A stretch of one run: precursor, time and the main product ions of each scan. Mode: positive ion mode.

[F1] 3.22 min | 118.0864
118.087 100

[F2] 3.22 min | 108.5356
90.948 85
87.002 100
77.995 92

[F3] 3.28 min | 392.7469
385.225 43
374.939 45
350.950 74
293.902 40
242.047 47
199.124 41
178.119 42
149.023 100
133.089 56
124.079 44

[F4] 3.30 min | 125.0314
125.033 56
108.049 100
83.083 85
83.021 76

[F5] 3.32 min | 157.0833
157.086 100
146.034 20
138.022 21
135.942 15
125.007 17

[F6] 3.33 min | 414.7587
414.757 62
406.247 100
373.217 62
335.985 54
327.200 56
199.123 60
155.093 57
139.150 58
133.089 71
89.059 59

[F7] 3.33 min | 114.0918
114.091 100
104.668 51
85.062 33

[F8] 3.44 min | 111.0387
109.138 35
105.012 19
97.032 100
96.008 46
88.023 78
87.002 61
79.017 71

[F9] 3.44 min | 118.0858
118.088 100
111.020 15
99.969 5
82.011 7

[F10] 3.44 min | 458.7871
450.277 40
401.174 51
371.226 41
250.964 38
243.149 45
221.140 35
177.109 39
155.092 50
133.088 100
89.061 45

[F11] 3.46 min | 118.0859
118.086 100
91.057 17

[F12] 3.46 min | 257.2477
257.248 100
243.019 57
239.153 52
205.049 51
199.061 64
179.009 60
123.126 56
95.083 53
89.063 73
85.099 54

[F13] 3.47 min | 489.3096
483.290 47
480.794 70
480.325 40
458.770 35
416.252 36
298.167 38
274.187 42
252.213 35
239.164 40
133.086 100

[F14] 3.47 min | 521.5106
507.493 100
498.490 52
452.507 59
442.828 49
404.969 44
323.234 49
321.928 57
287.688 55
177.986 53
173.080 49

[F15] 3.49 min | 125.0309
125.035 58
93.027 100

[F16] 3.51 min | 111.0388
100.010 38
99.013 61
97.029 52
96.009 48
87.002 100
79.017 38

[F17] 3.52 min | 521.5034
517.001 46
510.305 67
509.991 49
507.500 100
498.998 47
498.532 50
331.048 46
157.082 64
133.094 46
125.032 57

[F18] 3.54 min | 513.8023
513.810 100
511.820 54
490.512 43
481.306 64
265.161 41
263.167 41
199.132 45
177.113 43
125.130 52
91.074 52

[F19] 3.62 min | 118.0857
118.124 30
118.105 34
118.086 100
117.091 69

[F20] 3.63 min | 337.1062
337.106 100
335.301 42
319.169 36
307.173 31
295.083 33
188.088 43
151.125 43
140.905 37
135.093 44
116.001 47

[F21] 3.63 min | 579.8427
577.366 47
571.328 47
541.286 40
512.855 41
298.164 40
221.138 40
177.116 100
144.073 42
133.086 44
89.058 49

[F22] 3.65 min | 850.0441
850.046 55
807.994 100
760.677 46
699.997 43
539.143 50
437.149 50
346.925 42
240.848 40
236.962 45
227.924 39

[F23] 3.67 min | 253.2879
237.133 50
237.013 45
235.172 53
193.102 34
191.065 55
167.140 26
159.011 37
127.142 28
125.099 57
85.101 100

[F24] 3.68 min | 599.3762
599.381 100
593.344 76
555.176 57
453.015 49
349.061 61
339.214 51
324.157 50
241.898 55
221.141 49
133.094 51

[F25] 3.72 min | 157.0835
157.087 62
147.049 62
142.880 100
139.981 44
128.083 45
117.932 46
116.977 68
116.003 52
97.068 77
85.095 46

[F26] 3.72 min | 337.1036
337.102 100
320.293 59
319.304 58
295.106 57
277.013 61
221.117 46
215.178 48
203.110 43
129.086 48
128.982 54

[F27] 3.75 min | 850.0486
850.038 99
809.005 29
807.992 100
675.972 30
568.188 31
564.007 39
474.838 30
353.125 29
299.009 36
245.941 33

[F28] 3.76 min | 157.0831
157.083 100
150.161 13
144.042 15
139.108 14
101.948 15

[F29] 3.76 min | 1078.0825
1051.862 9
980.883 9
974.400 11
720.105 9
557.726 10
341.925 13
337.159 10
159.084 13
158.083 19
157.084 100

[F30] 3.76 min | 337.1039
337.105 100
320.292 41
319.279 30
309.124 41
281.174 46
263.984 30
236.925 41
193.038 29
139.998 35
118.085 33

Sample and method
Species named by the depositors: Homo sapiens
Mass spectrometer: maXis
Preparation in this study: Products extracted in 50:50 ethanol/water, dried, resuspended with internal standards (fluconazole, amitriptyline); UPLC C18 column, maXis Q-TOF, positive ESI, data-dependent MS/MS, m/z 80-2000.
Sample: material: personal beauty product; method: UPLC-Q-TOF maXis positive mode
Dataset: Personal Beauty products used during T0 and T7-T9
